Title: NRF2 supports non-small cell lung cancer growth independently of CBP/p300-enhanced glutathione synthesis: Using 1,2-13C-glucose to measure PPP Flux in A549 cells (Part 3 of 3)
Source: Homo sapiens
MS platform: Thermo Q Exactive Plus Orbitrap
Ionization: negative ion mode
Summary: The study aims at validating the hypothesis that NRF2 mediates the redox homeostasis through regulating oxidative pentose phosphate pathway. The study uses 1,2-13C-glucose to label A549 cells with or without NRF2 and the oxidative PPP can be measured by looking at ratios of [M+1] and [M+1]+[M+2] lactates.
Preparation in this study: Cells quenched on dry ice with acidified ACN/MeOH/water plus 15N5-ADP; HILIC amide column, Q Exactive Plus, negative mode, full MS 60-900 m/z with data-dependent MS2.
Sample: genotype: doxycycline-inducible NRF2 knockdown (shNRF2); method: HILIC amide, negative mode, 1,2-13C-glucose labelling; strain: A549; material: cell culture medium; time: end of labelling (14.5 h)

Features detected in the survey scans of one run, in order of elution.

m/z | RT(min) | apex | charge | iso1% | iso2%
248.994 | 0.86 | 1.1e5 | - | - | -
188.986 | 0.86 | 9.7e4 | - | - | -
422.066 | 0.86 | 8.8e4 | - | - | -
337.029 | 0.86 | 7.1e4 | - | - | -
273.017 | 0.87 | 1.0e5 | - | - | -
215.001 | 0.87 | 7.4e4 | - | - | -
187.006 | 0.87 | 5.0e5 | - | - | -
383.051 | 0.87 | 7.3e4 | - | - | -
341.161 | 0.87 | 7.2e4 | - | - | -
249.100 | 0.88 | 5.0e5 | - | - | -
158.975 | 0.88 | 3.8e5 | - | - | -
321.174 | 0.88 | 3.3e5 | - | - | -
172.991 | 0.88 | 2.1e5 | - | - | -
305.216 | 0.88 | 1.9e5 | - | - | -
319.231 | 0.88 | 1.4e5 | - | - | -
259.001 | 0.88 | 9.8e4 | - | - | -
291.007 | 0.88 | 9.3e4 | - | - | -
319.039 | 0.88 | 7.1e4 | - | - | -
250.144 | 0.88 | 3.2e5 | - | - | -
305.023 | 0.88 | 1.2e5 | - | - | -
115.920 | 0.88 | 1.1e5 | - | - | -
226.995 | 0.88 | 7.4e4 | - | - | -
100.932 | 0.89 | 4.1e5 | - | - | -
91.021 | 0.89 | 3.6e5 | - | - | -
248.998 | 0.89 | 1.1e5 | - | - | -
162.982 | 0.89 | 1.0e5 | - | - | -
277.184 | 0.89 | 8.3e4 | - | - | -
291.200 | 0.89 | 1.1e5 | - | - | -
281.143 | 0.89 | 8.3e4 | - | - | -
369.878 | 0.89 | 7.5e4 | - | - | -
248.952 | 0.90 | 1.6e5 | - | - | -
253.075 | 0.90 | 1.6e5 | - | - | -
377.283 | 0.90 | 1.1e5 | - | - | -
190.883 | 0.90 | 3.9e5 | - | - | -
255.226 | 0.90 | 7.2e4 | - | - | -
192.883 | 0.90 | 3.5e5 | - | - | -
565.348 | 0.90 | 2.1e5 | - | - | -
471.943 | 0.90 | 1.8e5 | - | - | -
605.479 | 0.90 | 1.5e5 | - | - | -
241.010 | 0.90 | 1.0e5 | - | - | -
